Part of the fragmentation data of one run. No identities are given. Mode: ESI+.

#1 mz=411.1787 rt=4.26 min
m/z,abundance
71.086,3
79.055,2
81.034,2
93.070,2
99.081,2
104.107,2
105.070,2
107.086,2
119.086,2
138.084,2
175.074,2
184.074,3
319.228,3
411.179,100

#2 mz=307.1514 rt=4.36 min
m/z,abundance
55.055,4
55.935,5
79.054,5
81.070,4
91.054,5
93.070,5
95.049,6
95.085,4
105.070,5
107.049,5
109.065,5
109.101,4
119.085,5
131.086,4
133.101,4
149.096,5
163.112,4
184.074,4
220.907,6
243.923,4
275.199,4
307.152,100

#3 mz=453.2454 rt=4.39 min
m/z,abundance
50.035,4
81.034,6
88.014,5
91.909,6
126.023,9
131.086,6
184.074,15
194.894,6
292.190,6
428.268,6
453.249,100

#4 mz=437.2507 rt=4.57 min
m/z,abundance
105.070,9
184.074,10
185.879,5
196.047,6
251.062,6
377.160,10
419.206,10
437.252,100

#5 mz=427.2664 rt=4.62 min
m/z,abundance
71.086,1
98.078,1
101.060,1
109.962,1
131.086,1
140.820,1
157.939,1
201.849,1
259.205,1
277.215,1
368.280,2
409.201,1
415.916,1
424.420,1
427.268,100

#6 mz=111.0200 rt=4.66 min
m/z,abundance
70.942,5
70.958,5
87.004,14
88.004,100
89.002,26
97.010,35
98.007,9

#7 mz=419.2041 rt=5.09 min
m/z,abundance
57.034,5
67.055,6
119.085,7
121.065,6
136.062,6
184.074,12
219.169,7
419.203,100

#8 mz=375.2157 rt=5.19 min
m/z,abundance
67.055,16
69.070,6
81.070,21
91.054,14
93.070,15
95.049,5
95.085,7
97.065,5
105.070,17
109.065,5
117.070,13
129.055,8
129.070,6
131.086,13
143.085,7
145.102,6
147.081,6
149.096,8
157.101,5
171.117,6
195.117,5
375.214,100

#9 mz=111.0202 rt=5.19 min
m/z,abundance
70.942,5
77.999,4
87.004,19
88.004,100
89.002,24
97.010,36
98.007,9

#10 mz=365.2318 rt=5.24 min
m/z,abundance
57.034,6
57.070,23
67.055,7
71.086,6
81.070,8
85.065,34
93.070,7
95.049,6
95.085,8
105.070,6
107.049,7
107.085,6
109.101,7
137.096,14
163.112,10
165.091,8
193.123,11
207.138,15
245.191,6
273.184,10
291.196,19
365.231,100

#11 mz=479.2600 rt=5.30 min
m/z,abundance
52.944,3
74.001,3
95.086,6
110.865,4
155.011,3
184.074,8
293.211,18
295.118,4
337.273,6
462.009,4
479.262,100

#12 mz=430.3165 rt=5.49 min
m/z,abundance
93.070,23
99.081,20
184.073,100
244.063,22
293.211,99
303.234,25
315.168,22

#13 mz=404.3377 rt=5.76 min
m/z,abundance
67.055,24
98.878,15
105.034,17
149.060,33
184.074,100
193.067,15
295.924,15
324.658,16
363.130,17

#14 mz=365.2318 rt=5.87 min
m/z,abundance
71.086,19
91.054,10
99.081,20
101.060,7
105.070,12
107.049,8
111.044,33
115.076,9
129.055,18
157.102,9
161.133,7
171.118,9
189.129,10
199.112,12
201.091,14
205.159,7
217.123,12
235.134,21
315.196,8
333.206,11
347.222,8
365.231,100

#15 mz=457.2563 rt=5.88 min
m/z,abundance
71.943,2
86.097,2
126.848,2
184.074,11
199.058,9
274.068,2
303.680,2
339.298,2
382.890,2
457.257,100

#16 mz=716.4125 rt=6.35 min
m/z,abundance
86.097,46
146.982,6
184.074,100
533.345,22
657.342,11

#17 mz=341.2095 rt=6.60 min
m/z,abundance
57.070,5
67.055,5
69.070,5
71.086,6
79.055,4
81.070,4
85.101,4
91.054,3
93.070,5
95.086,6
107.085,3
109.101,3
117.070,4
119.085,3
129.070,4
131.086,3
145.101,3
157.101,4
184.074,5
293.027,3
320.061,3
341.210,100

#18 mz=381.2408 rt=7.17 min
m/z,abundance
67.055,4
72.938,4
81.070,10
95.086,10
109.101,8
178.052,5
184.073,7
250.969,5
308.144,9
309.152,7
381.240,100

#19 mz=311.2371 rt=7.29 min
m/z,abundance
67.055,11
69.070,13
71.086,5
79.054,6
81.070,20
95.086,14
109.101,5
129.070,9
135.117,9
157.101,5
159.081,4
159.117,5
171.118,9
181.101,5
185.134,4
195.117,5
211.148,6
213.164,9
223.148,10
251.181,5
293.226,38
311.235,100

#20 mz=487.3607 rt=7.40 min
m/z,abundance
125.000,2
127.016,2
184.073,10
256.209,2
487.361,100

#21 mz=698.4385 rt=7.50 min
m/z,abundance
86.097,49
125.001,6
146.982,25
184.074,100
211.841,4
303.370,4
311.299,4
515.370,31
585.129,5
639.369,9

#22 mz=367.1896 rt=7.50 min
m/z,abundance
116.972,41
116.985,22
131.000,20
140.001,11
143.000,11
145.016,15
157.016,14
158.995,30
170.995,24
173.011,58
174.990,71
177.006,40
181.053,17
185.011,18
187.027,16
189.006,61
191.022,13
203.021,17
285.137,23
303.147,100
321.157,52
339.168,12

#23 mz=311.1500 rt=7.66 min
m/z,abundance
81.070,5
95.086,5
131.000,30
140.985,4
143.001,18
145.016,7
157.016,15
167.037,5
170.995,24
171.032,5
174.990,54
181.052,14
185.011,51
189.006,100
195.068,9
199.026,24
203.022,44
207.069,5
209.084,10
213.042,7
217.038,4
309.136,9

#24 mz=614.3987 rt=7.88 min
m/z,abundance
55.935,18
57.070,6
71.930,5
72.938,20
116.090,5
131.973,5
133.967,6
165.972,6
184.074,23
210.077,6
255.069,9
275.074,8
277.089,26
278.098,6
295.098,9
332.146,8
334.159,100
335.163,11
340.213,12
467.168,6
602.360,6

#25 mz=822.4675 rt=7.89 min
m/z,abundance
86.097,16
88.997,13
184.074,100
327.227,57
328.231,4
430.177,8
822.475,5

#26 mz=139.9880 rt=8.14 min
m/z,abundance
57.935,20
74.097,8
98.961,7
116.972,100
139.988,6

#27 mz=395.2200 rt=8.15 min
m/z,abundance
116.972,31
116.985,19
131.000,24
143.001,16
145.016,22
158.996,39
170.995,21
173.011,61
174.990,69
177.006,38
181.053,14
185.012,18
187.027,22
189.006,73
195.068,17
199.027,15
203.022,17
209.084,8
313.167,47
331.178,100
332.181,7
349.190,45

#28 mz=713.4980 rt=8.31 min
m/z,abundance
83.094,6
184.074,26
194.960,7
242.154,8
243.139,8
260.166,9
270.150,6
288.160,31
298.140,6
306.169,10
316.156,9
327.228,9
334.165,100
334.197,6
335.167,7
352.176,80
353.185,8
411.893,6
429.185,6
498.493,6
510.258,6
533.921,7

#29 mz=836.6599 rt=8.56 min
m/z,abundance
86.097,46
146.982,15
184.074,100
227.057,6
318.782,7
330.993,9
354.372,7
539.149,8
607.057,8
653.480,14
836.657,38

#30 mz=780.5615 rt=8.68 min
m/z,abundance
86.097,23
104.107,4
146.982,7
184.074,100
264.269,70
599.715,4

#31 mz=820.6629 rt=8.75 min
m/z,abundance
86.097,11
96.981,4
131.029,4
184.074,100
185.078,19
300.755,5
385.287,5
820.661,21

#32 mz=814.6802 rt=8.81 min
m/z,abundance
86.097,14
184.074,100
264.269,29

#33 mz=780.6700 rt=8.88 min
m/z,abundance
86.097,12
184.074,100
252.269,4
264.269,84

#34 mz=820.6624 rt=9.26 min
m/z,abundance
62.042,5
86.067,5
184.074,25
203.053,12
280.938,5
820.666,100

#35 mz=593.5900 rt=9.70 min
m/z,abundance
94.057,6
99.115,7
116.152,7
141.851,8
190.216,7
264.267,10
282.279,9
284.181,7
292.300,14
309.325,50
310.310,100
311.312,8
327.338,25
337.357,8
440.536,9
493.954,8

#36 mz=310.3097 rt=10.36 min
m/z,abundance
59.935,3
201.893,4
246.979,13
305.947,4
310.309,100

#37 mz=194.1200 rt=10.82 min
m/z,abundance
58.066,11
86.092,5
87.977,8
135.044,63
194.117,100

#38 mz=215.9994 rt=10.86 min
m/z,abundance
68.987,5
87.977,100
173.989,37
199.097,6

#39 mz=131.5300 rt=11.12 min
m/z,abundance
88.004,100
89.002,24
97.010,38
98.007,10
115.964,18
116.972,6
117.960,4

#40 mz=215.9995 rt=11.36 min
m/z,abundance
87.977,100
173.990,40

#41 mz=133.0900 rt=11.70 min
m/z,abundance
64.928,19
89.002,100
89.060,31
90.001,18
98.007,38
99.006,7
117.960,20
118.968,6
123.965,19

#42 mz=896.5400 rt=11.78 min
m/z,abundance
86.097,57
90.977,11
146.982,100
158.965,12
226.953,5
645.487,21
769.483,4

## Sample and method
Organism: Mus musculus
Instrument: Q Exactive
Study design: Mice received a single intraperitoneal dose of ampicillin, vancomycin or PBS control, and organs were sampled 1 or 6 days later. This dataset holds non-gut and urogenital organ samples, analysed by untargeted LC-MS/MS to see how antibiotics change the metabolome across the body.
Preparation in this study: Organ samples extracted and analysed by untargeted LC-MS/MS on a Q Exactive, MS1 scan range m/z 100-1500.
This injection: sex: female; material: heart
Dataset: ABX 3D Mouse Plates 22-28
